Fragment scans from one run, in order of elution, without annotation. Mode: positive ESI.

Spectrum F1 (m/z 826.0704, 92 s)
DOMINANT [>60%]: 701.943 640.839 601.951 591.131 333.158 146.941 76.075
MAJOR [25-60%]: 721.149 717.744 549.935

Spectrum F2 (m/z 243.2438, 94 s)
DOMINANT [>60%]: 209.151 183.098
MAJOR [25-60%]: 223.048 218.980 201.130 199.016 197.045 184.001 182.084 105.072

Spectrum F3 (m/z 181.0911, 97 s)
DOMINANT [>60%]: 165.015 141.958 123.080 118.925 97.957
MAJOR [25-60%]: 179.074 163.011 113.967

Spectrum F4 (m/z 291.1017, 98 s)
DOMINANT [>60%]: 160.133 139.038 123.045
MAJOR [25-60%]: 273.215 224.766 211.268 165.059 160.990 147.052 115.968

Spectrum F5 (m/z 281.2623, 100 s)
DOMINANT [>60%]: 223.095 203.942 99.043
MAJOR [25-60%]: 279.065 243.235 235.122 219.218 196.975 166.090 154.910

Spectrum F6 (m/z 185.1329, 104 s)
DOMINANT [>60%]: 183.101
MAJOR [25-60%]: 183.063 167.107 160.965 141.095 125.987 123.036 114.974 114.931 107.047

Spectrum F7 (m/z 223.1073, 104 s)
DOMINANT [>60%]: 221.086 205.192 202.969 181.130 161.068
MAJOR [25-60%]: 207.143 205.034 203.099 192.018 109.100

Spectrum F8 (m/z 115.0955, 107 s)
DOMINANT [>60%]: 114.091
MAJOR [25-60%]: 114.054
MINOR [5-25%]: 115.096 115.055 113.990 113.969

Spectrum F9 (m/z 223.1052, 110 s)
DOMINANT [>60%]: 221.084 181.015 163.039 141.956 140.170 134.997 107.006
MAJOR [25-60%]: 218.223 207.061 204.973

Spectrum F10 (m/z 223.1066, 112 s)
DOMINANT [>60%]: 221.078
MAJOR [25-60%]: 221.028 203.042 189.048 185.023 182.985

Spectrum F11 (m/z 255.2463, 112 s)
DOMINANT [>60%]: 239.138 208.098 195.088 141.900
MAJOR [25-60%]: 236.084 219.212 217.005 215.016 189.081 163.146

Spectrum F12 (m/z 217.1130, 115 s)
DOMINANT [>60%]: 201.006 183.101 178.039 157.083 147.083 144.083 143.059 128.991 126.043 113.021

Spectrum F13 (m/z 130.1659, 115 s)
DOMINANT [>60%]: 130.162
MAJOR [25-60%]: 111.020
MINOR [5-25%]: 113.961

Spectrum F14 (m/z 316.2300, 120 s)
DOMINANT [>60%]: 276.088 266.069 224.071 156.077 127.985 99.045
MAJOR [25-60%]: 254.041 221.123 158.120 126.050

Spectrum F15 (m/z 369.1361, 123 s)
DOMINANT [>60%]: 335.006 333.682 319.089 301.072 291.084 289.128 281.184 212.082 211.879 123.045

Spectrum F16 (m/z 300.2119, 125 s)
DOMINANT [>60%]: 137.060
MAJOR [25-60%]: 268.064 259.062 256.126 171.095 122.038
MINOR [5-25%]: 283.173 252.034 238.058 133.094

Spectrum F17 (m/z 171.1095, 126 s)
DOMINANT [>60%]: 169.048 130.006 122.029
MAJOR [25-60%]: 151.041 141.054 126.014 119.025 112.042 109.102 99.045

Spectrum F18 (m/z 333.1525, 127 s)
DOMINANT [>60%]: 167.072 137.059
MAJOR [25-60%]: 299.093 273.136 271.101 212.047 156.034 151.044 140.061 105.035

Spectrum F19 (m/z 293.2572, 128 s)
DOMINANT [>60%]: 291.083 251.106 160.137 139.038
MAJOR [25-60%]: 291.225 277.200 212.093 159.077 137.081 107.089

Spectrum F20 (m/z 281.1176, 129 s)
DOMINANT [>60%]: 265.144 265.099 263.094 238.015 209.076 207.061 181.076 154.062 148.053 143.016

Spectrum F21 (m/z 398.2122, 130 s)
DOMINANT [>60%]: 167.076
MAJOR [25-60%]: 388.687 381.190 380.211 377.183 369.061 361.329 320.103 286.148 235.101

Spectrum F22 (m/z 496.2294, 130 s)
DOMINANT [>60%]: 185.082
MAJOR [25-60%]: 299.117 227.091 170.056 154.063 153.057 150.081
MINOR [5-25%]: 181.052 139.036 76.071

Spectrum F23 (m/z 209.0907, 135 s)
DOMINANT [>60%]: 194.059
MAJOR [25-60%]: 192.998 163.073 128.951 117.964 113.055 105.959

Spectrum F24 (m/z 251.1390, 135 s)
DOMINANT [>60%]: 249.081 223.092 219.059 211.865 206.057 149.013 130.106 120.081
MAJOR [25-60%]: 249.117 112.986

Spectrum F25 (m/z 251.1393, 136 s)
DOMINANT [>60%]: 222.062 210.930 210.090 184.839 165.051
MAJOR [25-60%]: 249.155 192.104 184.120 147.006 124.122

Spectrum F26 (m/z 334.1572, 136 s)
DOMINANT [>60%]: 188.076 168.048 167.069
MAJOR [25-60%]: 292.062 271.091 205.099 143.068 136.984 122.038 106.044

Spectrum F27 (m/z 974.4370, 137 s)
DOMINANT [>60%]: 501.159
MAJOR [25-60%]: 923.686 502.166 499.914 493.448 475.190 391.808 281.104 268.180 214.063

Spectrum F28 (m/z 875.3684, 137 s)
DOMINANT [>60%]: 501.164
MAJOR [25-60%]: 734.271 588.691 570.001 526.219 465.088 275.090 230.791 197.045 185.086

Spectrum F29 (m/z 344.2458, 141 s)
DOMINANT [>60%]: 327.202
MAJOR [25-60%]: 211.074 185.081
MINOR [5-25%]: 335.954 328.216 328.191 311.129 310.260 288.874 232.815

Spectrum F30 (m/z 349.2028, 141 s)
DOMINANT [>60%]: 332.178 185.081
MAJOR [25-60%]: 275.107 260.078 225.091 215.104 199.955 189.062 153.057 140.071

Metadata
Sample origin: Homo sapiens
Instrument: maXis
This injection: method: electrospray ionization (positive), C18 reverse phase, maXis Impact; clinical group: healthy; extract: ethanol-water (1:1); material: skin swab
Study: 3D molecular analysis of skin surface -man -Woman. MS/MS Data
